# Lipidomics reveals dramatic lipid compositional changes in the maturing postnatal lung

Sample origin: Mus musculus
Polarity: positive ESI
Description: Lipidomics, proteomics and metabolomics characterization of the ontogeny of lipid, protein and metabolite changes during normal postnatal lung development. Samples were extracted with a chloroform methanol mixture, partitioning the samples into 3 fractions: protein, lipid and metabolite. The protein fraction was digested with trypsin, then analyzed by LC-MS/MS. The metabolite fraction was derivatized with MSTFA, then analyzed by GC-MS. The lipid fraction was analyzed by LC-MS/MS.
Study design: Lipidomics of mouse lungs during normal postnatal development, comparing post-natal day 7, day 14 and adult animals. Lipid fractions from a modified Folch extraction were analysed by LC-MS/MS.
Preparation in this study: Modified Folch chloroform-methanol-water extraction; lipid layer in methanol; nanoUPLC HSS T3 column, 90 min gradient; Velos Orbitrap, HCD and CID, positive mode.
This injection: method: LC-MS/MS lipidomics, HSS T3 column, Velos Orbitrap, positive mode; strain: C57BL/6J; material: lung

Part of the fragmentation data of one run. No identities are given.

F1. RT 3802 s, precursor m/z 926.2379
149.0441: 42 | 163.0596: 35
184.0723: 49 | 223.0626: 117
224.0629: 48 | 225.0577: 62
237.0780: 1000 | 238.0787: 481
239.0746: 566 | 240.0755: 142
241.0710: 48 | 311.0964: 40
313.0936: 34 | 361.0244: 36

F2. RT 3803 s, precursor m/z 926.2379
206.9936: 79 | 237.0034: 1000
238.0018: 518 | 238.9888: 643
239.9688: 135 | 311.0255: 126
312.0201: 77 | 313.0312: 108
342.9622: 68 | 355.0467: 74
356.9872: 102 | 373.0508: 86
431.0307: 132 | 447.0782: 94

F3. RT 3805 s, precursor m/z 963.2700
252.2042: 248 | 367.2153: 284
387.3159: 366 | 617.3667: 273
618.4418: 385 | 626.1971: 207
631.6125: 477 | 659.4351: 231
682.5347: 310 | 684.5354: 384
699.7064: 219 | 892.9092: 235
916.6219: 252 | 945.7704: 1000

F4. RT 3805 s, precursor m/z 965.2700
463.1844: 452 | 574.4858: 252
641.5379: 223 | 709.3020: 235
771.9617: 287 | 781.6860: 377
782.7395: 420 | 804.0482: 219
842.8688: 272 | 853.9573: 307
862.7252: 347 | 904.7219: 277
905.4655: 699 | 906.8099: 1000

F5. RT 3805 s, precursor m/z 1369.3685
341.0722: 81 | 354.9339: 110
429.3262: 216 | 504.1741: 115
575.7000: 154 | 744.3631: 167
766.2101: 112 | 795.2568: 218
821.4298: 254 | 823.6115: 84
850.5615: 136 | 1291.6357: 177
1334.5406: 359 | 1335.3954: 1000

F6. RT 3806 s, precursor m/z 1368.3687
355.0161: 233 | 355.9606: 151
369.0014: 169 | 415.0967: 124
429.2072: 903 | 482.0904: 256
547.4490: 165 | 599.1910: 167
805.7189: 254 | 822.4631: 354
947.3433: 293 | 1226.7974: 170
1333.0885: 1000 | 1350.0814: 104

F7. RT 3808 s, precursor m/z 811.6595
184.0073: 1000 | 185.1058: 31
390.2955: 34 | 391.2427: 36
628.6541: 45 | 669.5652: 25
670.6506: 270 | 751.5590: 147
752.5577: 536 | 753.5280: 57
793.7135: 221

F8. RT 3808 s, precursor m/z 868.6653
184.0141: 1000 | 184.9480: 101
185.9661: 35 | 504.5977: 37
683.6173: 432 | 727.7937: 35
809.7234: 70 | 850.7148: 46

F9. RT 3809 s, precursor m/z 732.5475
183.9943: 832 | 364.2386: 144
369.3710: 51 | 420.3793: 46
435.3196: 366 | 437.4293: 137
515.4095: 132 | 517.4314: 77
543.5068: 48 | 545.4850: 45
599.4846: 307 | 697.6796: 92
714.6749: 58 | 715.5654: 1000

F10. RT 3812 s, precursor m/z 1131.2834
281.1012: 329 | 340.9856: 506
355.1485: 1000 | 356.0402: 472
357.0136: 347 | 371.0662: 688
372.0291: 420 | 373.1280: 336
429.0383: 522 | 430.1515: 226
431.1673: 345 | 445.1386: 717
446.1431: 333 | 447.1084: 329

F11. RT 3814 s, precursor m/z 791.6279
183.9962: 1000 | 184.9804: 190
186.0603: 25 | 606.4741: 117
773.8496: 33

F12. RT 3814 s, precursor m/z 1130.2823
266.9333: 270 | 281.0169: 258
281.9930: 191 | 340.9380: 667
341.9783: 360 | 355.0296: 1000
356.0450: 545 | 371.0458: 882
372.1082: 558 | 429.0203: 391
430.1322: 495 | 445.0790: 534
446.0315: 573 | 520.1473: 213
